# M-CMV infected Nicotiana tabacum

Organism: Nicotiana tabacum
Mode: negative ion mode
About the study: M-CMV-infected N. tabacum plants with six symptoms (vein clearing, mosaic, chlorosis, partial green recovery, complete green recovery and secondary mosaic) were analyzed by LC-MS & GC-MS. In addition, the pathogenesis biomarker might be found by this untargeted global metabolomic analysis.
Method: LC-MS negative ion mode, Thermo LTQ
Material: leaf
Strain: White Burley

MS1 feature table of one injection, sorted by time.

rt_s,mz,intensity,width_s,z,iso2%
370,666.9,4.1e3,4,-,-
370,954.9,2.4e3,3,-,-
370,128.1,2.2e3,19,-,-
370,821.8,2.1e3,4,-,-
370,707.7,2.0e3,10,-,-
370,354.4,1.9e3,4,-,-
370,211.1,1.6e3,9,-,-
370,950.2,1.4e3,3,-,-
370,839.5,1.3e3,6,-,-
370,736.6,1.2e3,4,-,-
371,282.5,3.4e3,3,-,-
371,912.3,3.2e3,10,-,-
371,836.4,2.3e3,5,-,-
371,896.5,1.5e3,12,-,-
371,267.3,1.1e3,2,-,-
371,748.8,1.1e3,3,-,-
371,863.2,5.9e3,14,-,-
371,818.7,2.8e3,7,-,-
371,892.6,1.7e3,12,-,-
371,724.8,1.5e3,12,-,-
371,610.6,1.4e3,9,-,-
371,967.4,1.2e3,3,-,-
371,233.2,1.2e3,6,-,-
371,653.1,1.2e3,8,-,-
371,811.8,1.1e3,17,-,-
371,935.8,1.0e3,2,-,-
371,769.9,9.5e2,3,-,-
371,280.4,4.8e3,3,-,-
371,392.5,4.6e3,8,-,-
371,199.2,4.5e3,17,-,-
371,695.6,4.3e3,5,-,-
371,911.4,2.9e3,13,-,-
371,778.7,2.5e3,6,-,-
371,642.8,1.9e3,6,-,-
371,898.1,1.5e3,7,-,-
371,977.9,1.4e3,15,-,-
371,478.7,1.4e3,6,-,-
371,894.5,1.3e3,2,-,-
371,900.3,1.2e3,5,-,-
372,356.2,3.4e3,4,-,-
372,317.6,3.0e3,12,-,-
372,806.3,1.9e3,5,-,-
372,640.4,1.5e3,5,-,-
372,794.8,1.0e3,10,-,-
372,493.6,9.7e2,4,-,-
372,261.3,9.1e2,5,-,-
372,508.8,7.7e2,5,-,-
372,858.0,2.9e3,3,-,-
372,392.1,2.6e3,4,-,-
372,929.4,1.9e3,5,-,-
372,939.4,1.9e3,5,-,-
372,797.8,1.2e3,4,-,-
372,815.8,1.1e3,7,-,-
372,801.9,1.1e3,3,-,-
372,641.0,1.0e3,4,-,-
372,679.4,8.5e2,4,-,-
372,940.9,8.2e2,4,-,-
373,808.7,3.8e3,10,-,-
373,889.4,3.6e3,5,1,-
373,355.1,3.5e3,4,-,-
373,764.8,3.2e3,3,-,-
373,181.1,3.2e3,24,-,-
373,693.6,2.9e3,5,-,-
373,932.0,2.5e3,11,-,-
373,821.5,2.1e3,7,-,-
373,777.8,2.1e3,4,-,-
373,903.5,2.0e3,2,-,-
373,878.6,1.5e3,3,-,-
373,933.4,1.4e3,5,-,-
373,677.8,1.3e3,8,-,-
373,705.8,1.3e3,6,-,-
373,431.5,1.0e3,4,-,-
373,593.9,8.9e2,4,-,-
373,943.4,8.5e2,5,-,-
373,966.1,7.2e2,3,-,-
373,390.9,5.8e3,2,-,-
373,370.5,5.6e3,3,-,-
373,774.8,4.1e3,4,-,-
373,326.5,2.7e3,2,-,-
373,337.5,2.3e3,3,-,-
373,341.4,2.3e3,4,-,-
373,776.6,2.2e3,5,-,-
373,684.0,2.2e3,6,-,-
373,349.4,2.1e3,3,-,-
373,823.5,2.0e3,5,-,-
373,779.7,1.9e3,5,-,-
373,395.4,1.5e3,3,-,-
373,787.6,1.5e3,4,-,-
373,678.9,1.4e3,4,-,-
373,924.9,1.4e3,5,-,-
373,714.8,1.3e3,5,-,-
373,623.7,1.2e3,3,-,-
373,657.9,1.2e3,4,-,-
373,361.5,1.2e3,5,-,-
373,853.8,1.1e3,4,-,-
373,585.6,1.0e3,4,-,-
373,220.2,8.2e2,4,-,-
374,327.4,4.6e3,3,-,-
374,390.2,4.2e3,2,-,-
374,782.7,3.2e3,10,-,-
374,810.7,3.0e3,4,-,-
374,672.6,2.8e3,19,-,-
374,891.5,2.7e3,8,-,-
374,675.9,2.1e3,4,-,-
374,641.7,2.1e3,3,-,-
374,928.0,1.8e3,4,-,-
374,387.2,1.8e3,4,-,-
374,701.7,1.7e3,7,-,-
374,656.6,1.7e3,4,-,-
374,456.1,1.7e3,3,-,-
374,893.4,1.7e3,4,-,-
374,955.1,1.7e3,3,-,-
374,699.7,1.6e3,4,-,-
374,748.5,1.5e3,6,-,-
374,599.3,1.5e3,4,-,-
374,951.2,1.5e3,5,-,-
374,587.8,1.2e3,14,-,-
374,408.4,1.1e3,3,-,-
374,936.5,1.1e3,5,-,-
374,703.9,1.1e3,3,-,-
374,712.8,1.1e3,4,-,-
374,825.7,1.0e3,6,-,-
374,798.8,1.0e3,10,-,-
374,538.6,9.9e2,5,-,-
374,880.2,9.7e2,5,-,-
374,335.5,8.0e2,6,-,-
374,992.7,7.8e2,5,-,-
374,977.0,7.6e2,6,-,-
374,870.8,4.9e3,5,-,-
374,831.0,4.5e3,3,-,-
374,671.6,3.7e3,5,-,-
374,807.7,2.8e3,4,-,-
374,674.6,2.3e3,2,-,-
374,809.7,2.0e3,5,-,-
374,803.6,1.9e3,4,-,-
374,972.7,1.9e3,4,-,-
374,923.3,1.8e3,4,-,-
374,698.6,1.7e3,11,-,-
374,765.8,1.6e3,4,-,-
374,899.2,1.5e3,3,-,-
374,271.2,1.5e3,6,-,-
374,905.1,1.4e3,3,-,-
374,730.7,1.2e3,5,-,-
374,597.5,1.1e3,4,-,-
374,364.6,9.5e2,6,-,-
374,897.5,9.1e2,2,-,-
374,784.8,7.6e2,3,-,-
375,849.4,5.9e3,6,-,-
375,802.9,8.7e2,4,-,-
375,818.0,1.9e3,3,-,-
375,896.1,1.5e3,2,-,-
375,856.3,1.4e3,9,-,-
375,707.9,1.1e3,2,-,-
375,309.4,7.1e2,4,-,-
375,242.8,4.5e3,7,-,-
375,903.9,8.0e2,2,-,-
376,188.1,1.8e3,15,-,-
376,491.1,1.3e3,2,-,-
376,244.1,9.3e2,10,-,-
376,773.2,8.8e2,3,-,-
376,208.1,7.0e2,18,-,-
376,502.5,7.0e2,3,-,-
376,893.7,6.9e2,3,-,-
376,250.9,4.5e3,9,-,-
376,172.2,2.5e3,2,-,-
376,286.9,1.5e3,4,-,-
376,222.3,1.2e3,5,-,-
376,278.5,1.1e3,4,-,-
376,378.8,1.0e3,7,-,-
376,432.7,7.3e2,2,-,-
377,319.6,1.9e3,11,-,-
377,272.8,1.9e3,7,-,-
377,209.1,1.2e3,28,-,-
377,437.0,8.5e2,11,-,-
377,250.5,4.6e3,3,-,-
377,462.7,8.9e2,7,-,-
377,285.2,8.0e2,11,-,-
378,440.7,3.0e3,5,1,-
378,524.3,1.3e3,5,-,-
378,454.7,1.0e3,4,-,-
378,385.9,1.0e3,2,-,-
378,416.9,8.5e2,5,-,-
378,484.7,1.4e3,7,-,-
378,500.8,1.1e3,3,-,-
378,286.7,1.0e3,10,-,-
378,244.9,8.6e2,20,-,-
378,390.1,8.0e2,6,-,-
378,502.8,7.0e2,2,-,-
379,264.4,1.5e3,6,-,-
379,419.0,9.1e2,4,-,-
379,506.9,8.3e2,6,-,-
379,263.0,8.2e2,14,-,-
379,543.1,8.2e2,2,-,-
379,604.6,8.1e2,4,-,-
379,384.9,8.0e2,7,-,-
379,387.8,7.6e2,3,-,-
379,305.1,6.8e2,6,-,-
379,96.3,2.0e3,4,-,-
379,525.0,8.0e2,5,-,-
379,365.0,7.8e2,4,-,-
380,321.4,7.4e2,7,-,-
380,418.2,1.1e3,4,-,-
380,414.7,7.4e2,8,-,-
381,106.2,2.8e3,10,-,-
381,228.3,2.2e3,3,-,-
381,403.0,1.0e3,2,-,-
381,394.9,9.5e2,5,-,-
381,428.9,8.4e2,5,-,-
381,336.9,7.8e2,6,-,-
381,210.1,7.1e2,16,-,-
381,383.0,7.1e2,2,-,-
381,314.7,1.1e3,9,-,-
381,396.7,9.0e2,8,-,-
381,438.9,6.8e2,4,-,-
382,178.2,1.6e3,2,-,-
382,370.5,7.1e2,5,-,-
382,388.8,6.8e2,16,-,-
382,193.0,1.3e3,36,-,-
383,350.6,9.6e2,10,-,-
383,110.1,7.9e2,23,-,-
383,333.0,7.5e2,2,-,-
383,266.5,7.4e2,5,-,-
383,414.1,7.0e2,6,-,-
383,224.1,6.7e2,18,-,-
383,272.5,8.5e2,3,1,-
383,257.1,7.6e2,4,-,-
384,146.0,4.6e3,21,-,-
384,207.0,1.4e3,18,-,-
384,212.2,1.1e3,10,-,-
384,154.1,1.1e3,22,-,-
384,200.1,1.1e3,18,-,-
384,231.0,9.7e2,16,-,-
384,258.9,7.9e2,10,-,-
384,176.1,7.6e2,21,-,-
385,118.1,1.9e3,26,-,-
386,160.2,1.9e3,9,-,-
386,144.1,3.6e3,19,-,-
386,236.8,1.3e3,20,-,-
386,247.0,1.0e3,15,-,-
386,204.2,9.1e2,9,-,-
386,273.0,7.3e2,5,-,-
386,206.1,6.8e2,26,-,-
387,286.7,8.4e2,2,-,-
387,81.0,3.7e3,15,-,-
387,267.0,1.1e3,20,-,-
387,264.2,9.6e2,8,-,-
387,278.8,9.1e2,4,-,-
388,844.9,1.1e3,3,-,-
388,192.1,8.6e2,15,-,-
389,222.2,1.4e3,3,-,-
392,272.5,6.7e2,5,-,-
393,82.4,1.1e3,3,-,-
393,178.3,1.7e3,6,-,-
394,250.3,1.0e3,10,-,-
395,96.2,1.8e3,6,-,-
397,226.5,7.0e2,4,-,-
402,160.2,1.1e3,18,-,-
409,222.1,9.1e2,7,-,-
421,96.2,2.2e3,3,-,-
431,222.1,8.5e2,13,-,-
